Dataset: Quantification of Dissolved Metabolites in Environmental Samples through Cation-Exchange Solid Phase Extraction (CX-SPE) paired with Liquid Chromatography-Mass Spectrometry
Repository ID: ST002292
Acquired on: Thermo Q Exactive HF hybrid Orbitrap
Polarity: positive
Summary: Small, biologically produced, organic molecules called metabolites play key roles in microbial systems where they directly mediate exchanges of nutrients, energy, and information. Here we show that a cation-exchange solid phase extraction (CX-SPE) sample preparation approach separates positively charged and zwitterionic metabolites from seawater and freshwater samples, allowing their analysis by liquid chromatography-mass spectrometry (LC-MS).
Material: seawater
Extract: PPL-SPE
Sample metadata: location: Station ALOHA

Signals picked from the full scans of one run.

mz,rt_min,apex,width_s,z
73.077,6.84,3.0e6,4,-
122.072,6.84,2.7e6,4,-
110.072,6.84,2.7e6,4,-
137.082,6.84,2.5e6,4,-
140.082,6.84,2.5e6,4,-
154.098,6.84,2.1e6,5,-
136.087,6.84,2.0e6,4,-
151.098,6.84,2.0e6,4,-
163.098,6.84,1.7e6,4,-
126.103,6.84,1.4e6,4,-
85.077,6.84,1.4e6,4,-
115.087,6.84,1.3e6,4,-
149.082,6.84,1.3e6,4,-
165.114,6.84,1.2e6,4,-
190.109,6.84,1.1e6,4,-
175.098,6.84,1.1e6,4,-
150.103,6.84,1.1e6,4,-
164.093,6.84,1.0e6,5,-
139.098,6.84,1.0e6,5,-
129.102,6.84,9.8e5,4,-
181.109,6.84,9.8e5,4,-
168.113,6.84,9.7e5,4,-
125.082,6.84,9.5e5,100,1
127.087,6.84,9.3e5,4,-
167.093,6.84,8.8e5,4,-
148.087,6.84,8.5e5,4,-
138.103,6.84,8.4e5,4,-
166.098,6.84,8.4e5,4,-
126.066,6.84,8.3e5,4,-
125.071,6.84,8.3e5,4,-
109.076,6.84,8.2e5,4,-
177.114,6.84,8.1e5,6,-
145.097,6.84,7.8e5,4,-
113.071,6.84,7.8e5,4,-
102.067,6.84,7.7e5,5,-
202.109,6.84,7.4e5,8,-
138.066,6.84,6.6e5,4,-
113.108,6.84,6.5e5,4,-
195.124,6.84,6.4e5,4,-
152.082,6.84,6.3e5,4,-
142.098,6.84,6.1e5,5,-
128.082,6.84,5.8e5,4,-
139.087,6.84,5.6e5,4,-
99.056,6.84,5.6e5,7,-
207.124,6.84,5.5e5,4,-
108.056,6.84,5.3e5,5,-
114.067,6.84,5.3e5,5,-
232.119,6.84,5.2e5,4,-
189.114,6.84,5.1e5,4,-
156.077,6.84,5.1e5,4,-
216.125,6.84,5.1e5,5,-
204.125,6.84,5.1e5,8,-
84.056,6.84,5.0e5,4,-
99.092,6.84,5.0e5,4,-
131.082,6.84,4.9e5,4,-
103.087,6.84,4.9e5,4,-
178.098,6.84,4.8e5,6,-
423.183,6.84,4.8e5,430,-
117.066,6.84,4.7e5,4,-
100.087,6.84,4.4e5,6,-
134.071,6.84,4.3e5,4,-
180.113,6.84,4.0e5,6,-
89.072,6.84,3.9e5,4,-
162.103,6.84,3.8e5,4,-
231.135,6.84,3.7e5,4,-
229.119,6.84,3.5e5,4,-
227.175,6.84,3.4e5,8,-
239.149,6.84,3.3e5,4,-
100.051,6.84,3.3e5,9,-
118.087,6.84,3.0e5,361,-
195.088,6.84,2.9e5,4,-
143.082,6.84,2.9e5,4,-
246.135,6.84,2.9e5,5,-
141.074,6.84,2.9e5,4,-
243.135,6.84,2.7e5,7,-
157.097,6.84,2.6e5,4,-
135.067,6.84,2.5e5,5,-
144.077,6.84,2.5e5,4,-
141.066,6.84,2.4e5,4,-
125.108,6.84,2.3e5,37,-
123.056,6.84,2.2e5,4,-
123.092,6.84,2.2e5,4,-
241.120,6.84,2.2e5,6,-
228.124,6.84,2.2e5,4,-
215.104,6.84,2.2e5,4,-
230.140,6.84,2.1e5,4,-
244.119,6.84,2.1e5,5,-
121.076,6.84,2.1e5,4,-
96.056,6.84,2.1e5,5,-
198.124,6.84,2.0e5,4,-
107.061,6.84,1.9e5,4,-
129.066,6.84,1.9e5,4,-
257.150,6.84,1.9e5,4,-
187.108,6.84,1.9e5,4,-
143.118,6.84,1.8e5,6,-
248.114,6.84,1.8e5,7,-
155.082,6.84,1.8e5,5,-
132.102,6.88,1.1e6,14,1
86.097,6.88,3.4e5,15,-
133.099,7.13,2.3e5,8,-
